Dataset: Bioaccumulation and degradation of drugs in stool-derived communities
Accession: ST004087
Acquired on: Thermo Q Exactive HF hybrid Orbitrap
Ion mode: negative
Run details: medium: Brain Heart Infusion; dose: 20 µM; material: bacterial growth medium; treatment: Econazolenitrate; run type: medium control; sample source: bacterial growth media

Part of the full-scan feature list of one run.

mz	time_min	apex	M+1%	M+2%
422.088	2.99	1.4e5	-	-
201.051	3.00	6.6e5	-	-
404.143	3.00	4.2e5	-	-
224.067	3.00	3.9e5	-	-
374.132	3.00	3.8e5	-	-
217.119	3.00	3.2e5	-	-
191.011	3.00	2.8e5	-	-
490.180	3.00	2.6e5	-	-
521.739	3.00	2.5e5	77	-
681.178	3.00	1.8e5	-	-
704.238	3.00	1.6e5	-	-
336.042	3.00	1.6e5	-	-
302.147	3.01	7.6e5	-	-
230.126	3.01	6.4e5	-	-
317.147	3.01	4.3e5	-	-
268.105	3.01	4.0e5	-	-
191.028	3.01	3.2e5	-	-
144.923	3.01	2.6e5	-	-
304.526	3.01	2.4e5	35	-
386.278	3.01	2.0e5	-	-
610.060	3.01	1.8e5	-	-
224.023	3.01	1.8e5	-	-
414.284	3.01	1.5e5	-	-
335.157	3.01	6.7e5	14	-
652.344	3.01	2.4e5	25	-
303.167	3.01	2.3e5	-	-
161.093	3.01	2.3e5	-	-
361.045	3.01	2.1e5	-	-
473.092	3.01	1.4e5	-	-
269.089	3.02	6.8e5	11	-
190.968	3.02	5.9e5	-	-
324.529	3.02	4.7e5	29	-
359.169	3.02	1.9e5	-	-
228.063	3.02	1.7e5	-	-
513.124	3.02	1.7e5	-	-
477.148	3.02	1.5e5	-	-
549.217	3.03	1.4e6	23	6
301.163	3.03	6.6e5	-	-
260.137	3.03	5.8e5	10	-
395.241	3.03	5.7e5	15	-
273.157	3.03	5.5e5	13	-
203.103	3.03	3.8e5	-	-
184.001	3.03	2.7e5	-	-
616.295	3.03	1.5e5	-	-
620.217	3.03	1.4e5	-	-
370.137	3.03	1.3e5	-	-
259.141	3.03	8.6e5	11	7
191.070	3.03	5.4e5	-	-
288.132	3.03	4.5e5	-	-
589.280	3.03	3.5e5	55	-
287.147	3.03	2.4e5	-	-
405.127	3.03	1.6e5	-	-
333.178	3.03	1.6e5	-	-
569.684	3.03	1.5e5	-	-
352.108	3.03	1.5e5	-	-
402.200	3.04	8.8e5	17	-
333.059	3.04	7.4e5	7	-
515.320	3.04	4.8e5	27	-
361.173	3.04	3.7e5	15	-
360.189	3.04	2.8e5	-	-
191.009	3.04	2.7e5	-	-
854.777	3.04	1.6e5	62	-
705.224	3.04	1.3e5	-	-
307.151	3.05	1.4e6	14	3
621.201	3.05	6.2e5	28	-
578.689	3.05	5.2e5	45	-
549.181	3.05	4.8e5	25	-
388.184	3.05	3.1e5	-	-
389.168	3.05	2.7e5	-	-
564.180	3.05	2.5e5	-	-
606.075	3.05	1.9e5	-	-
191.006	3.05	1.5e5	-	-
191.037	3.05	1.4e5	-	-
304.034	3.05	1.3e5	-	-
347.157	3.05	5.0e5	13	-
324.037	3.05	2.8e5	-	-
492.159	3.05	2.2e5	-	-
338.067	3.05	2.0e5	-	-
375.152	3.05	1.9e5	-	-
458.078	3.05	1.5e5	-	-
344.040	3.06	3.6e5	-	-
113.936	3.07	8.1e5	-	-
195.859	3.07	2.1e5	-	-
79.956	3.07	1.9e5	-	-
210.904	3.08	1.3e6	-	-
196.923	3.08	1.2e6	-	-
158.978	3.08	9.7e5	14	11
97.959	3.08	4.2e5	-	-
216.909	3.08	2.7e5	-	-
195.926	3.08	1.7e5	-	-
116.071	3.08	1.1e6	-	-
282.157	3.08	5.1e5	13	-
288.987	3.08	5.0e5	-	-
89.024	3.08	4.4e5	-	-
87.008	3.08	3.6e5	-	-
356.990	3.08	3.3e5	-	-
196.885	3.08	2.4e5	-	-
174.937	3.08	1.6e5	-	-
111.008	3.09	1.5e6	-	-
259.022	3.09	5.6e5	7	-
421.076	3.09	4.2e5	-	-
350.103	3.10	4.8e5	16	-
273.193	3.10	4.3e5	16	-
301.199	3.10	3.6e5	11	-
618.672	3.10	3.1e5	45	-
458.030	3.10	1.8e5	28	-
61.987	3.10	2.1e5	-	-
457.538	3.11	2.1e5	-	-
191.065	3.12	3.3e5	-	-
530.295	3.12	1.8e5	29	-
133.013	3.12	6.7e5	-	-
477.541	3.13	2.1e5	37	-
457.047	3.13	1.3e5	-	-
477.050	3.14	2.7e5	21	-
147.029	3.15	2.3e5	-	-
96.969	3.15	1.4e6	-	-
497.053	3.15	2.2e5	36	-
111.008	3.16	1.5e6	-	-
146.938	3.16	6.5e5	-	-
191.009	3.17	3.3e5	-	-
124.040	3.17	1.8e5	-	-
87.008	3.17	3.5e5	-	-
191.011	3.17	2.3e5	-	-
190.974	3.18	3.0e5	-	-
61.987	3.18	2.6e5	-	-
190.971	3.19	6.3e5	7	-
191.029	3.19	3.0e5	-	-
89.024	3.19	5.0e5	-	-
191.065	3.20	5.1e5	-	-
96.969	3.20	1.5e6	-	-
190.968	3.21	4.2e5	-	-
231.932	3.23	1.3e6	-	-
116.071	3.23	9.1e5	-	-
116.928	3.24	9.5e5	-	-
232.931	3.25	1.3e5	-	-
96.969	3.26	1.4e6	-	-
191.030	3.26	1.6e5	-	-
89.024	3.27	4.8e5	-	-
61.987	3.28	5.2e5	-	-
190.973	3.28	3.2e5	-	-
174.956	3.30	1.5e6	4	-
96.969	3.30	1.3e6	-	-
116.928	3.30	9.3e5	-	-
89.024	3.30	5.0e5	-	-
104.034	3.30	2.5e5	-	-
112.962	3.32	1.6e5	-	-
190.971	3.33	3.3e5	-	-
187.941	3.33	2.4e5	-	-
96.969	3.33	1.3e6	-	-
116.928	3.33	1.1e6	-	-
242.943	3.33	1.4e5	-	-
112.964	3.34	1.4e5	-	-
191.068	3.34	2.8e5	-	-
89.024	3.35	4.7e5	-	-
115.920	3.35	2.8e5	-	-
111.008	3.36	5.8e5	-	-
89.024	3.37	5.2e5	-	-
87.008	3.37	2.6e5	-	-
118.050	3.38	4.9e5	-	-
180.973	3.39	2.9e5	-	-
191.065	3.39	2.1e5	-	-
116.928	3.40	1.3e6	-	-
111.008	3.40	5.3e5	-	-
289.937	3.40	2.0e5	-	-
68.995	3.42	9.1e5	-	-
190.969	3.45	2.6e5	-	-
191.070	3.45	1.9e5	-	-
118.050	3.46	5.3e5	-	-
61.987	3.47	7.6e5	-	-
273.943	3.48	1.7e5	12	-
115.920	3.49	9.2e5	-	-
100.933	3.49	8.6e5	-	-
99.925	3.50	2.4e5	-	-
117.019	3.50	3.2e5	-	-
196.894	3.50	2.9e5	-	-
115.920	3.52	1.1e6	-	-
99.925	3.53	3.0e5	-	-
173.926	3.54	4.5e5	-	-
312.927	3.54	1.4e5	-	-
100.933	3.56	1.3e6	-	-
61.987	3.56	8.8e5	-	-
89.024	3.57	4.5e5	-	-
144.923	3.58	8.5e5	2	-
111.008	3.58	2.5e5	-	-
112.963	3.58	1.8e5	-	-
100.933	3.62	1.2e6	-	-
115.920	3.63	1.3e6	-	-
117.928	3.63	3.6e5	-	-
111.008	3.63	2.5e5	-	-
100.933	3.64	1.2e6	-	-
118.050	3.64	5.1e5	-	-
61.987	3.65	9.0e5	-	-
115.920	3.67	1.2e6	-	-
96.969	3.67	1.1e6	-	-
164.956	3.67	3.1e5	-	-
116.071	3.67	1.1e6	-	-
100.933	3.67	1.1e6	-	-
61.987	3.67	9.0e5	-	-
197.963	3.67	6.2e5	-	-
112.964	3.67	1.8e5	-	-
146.965	3.72	7.2e5	-	-
248.960	3.74	2.1e5	-	-
113.006	3.74	1.8e5	-	-
112.987	3.76	1.4e5	-	-
299.919	3.76	2.3e5	-	-
212.911	3.76	1.7e5	-	-
129.975	3.77	1.7e5	-	-
100.933	3.78	1.2e6	-	-
144.923	3.78	7.2e5	-	-
102.956	3.78	1.4e5	-	-
88.040	3.78	2.7e5	-	-
115.920	3.79	1.3e6	-	-
61.987	3.79	9.4e5	-	-
